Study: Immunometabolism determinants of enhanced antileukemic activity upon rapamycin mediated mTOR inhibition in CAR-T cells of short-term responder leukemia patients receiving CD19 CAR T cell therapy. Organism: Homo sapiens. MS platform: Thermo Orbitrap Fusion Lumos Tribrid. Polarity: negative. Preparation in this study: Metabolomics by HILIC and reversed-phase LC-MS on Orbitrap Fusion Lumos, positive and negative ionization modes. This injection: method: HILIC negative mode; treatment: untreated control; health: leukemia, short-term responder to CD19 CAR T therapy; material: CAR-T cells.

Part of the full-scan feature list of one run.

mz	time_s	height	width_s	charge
243.196	96	9.0e4	5	-
243.917	96	7.6e4	16	-
183.139	96	5.6e4	4	-
182.998	96	5.1e4	25	-
255.124	96	4.2e4	13	-
278.176	96	4.1e4	18	-
220.147	97	2.9e5	5	-
160.937	97	2.5e5	11	-
653.302	97	2.2e5	4	1
206.155	97	1.1e5	361	-
355.188	97	9.6e4	9	-
375.179	97	7.5e4	5	-
378.154	97	7.4e4	4	-
407.169	97	7.0e4	4	-
329.152	97	6.0e4	3	-
171.012	97	3.4e5	3	-
273.127	97	3.1e5	6	2
287.003	97	1.8e5	374	-
215.165	97	1.6e5	3	-
270.171	97	1.3e5	3	-
292.192	97	1.3e5	20	-
122.976	97	1.2e5	5	-
229.181	97	1.2e5	4	-
160.911	97	1.2e5	84	-
116.010	97	1.1e5	19	-
786.509	97	6.3e4	30	-
372.166	97	4.6e4	9	-
135.945	97	4.5e4	2	-
185.028	97	4.4e4	7	-
274.181	97	4.4e4	10	-
192.116	97	4.1e4	6	-
235.170	97	4.1e4	3	-
157.087	98	4.5e5	4	1
253.145	98	4.3e5	3	1
115.004	98	4.2e5	139	-
167.020	98	3.0e5	3	-
209.155	98	3.0e5	4	1
207.070	98	2.0e5	6	-
195.139	98	1.3e5	3	-
315.254	98	9.3e4	3	-
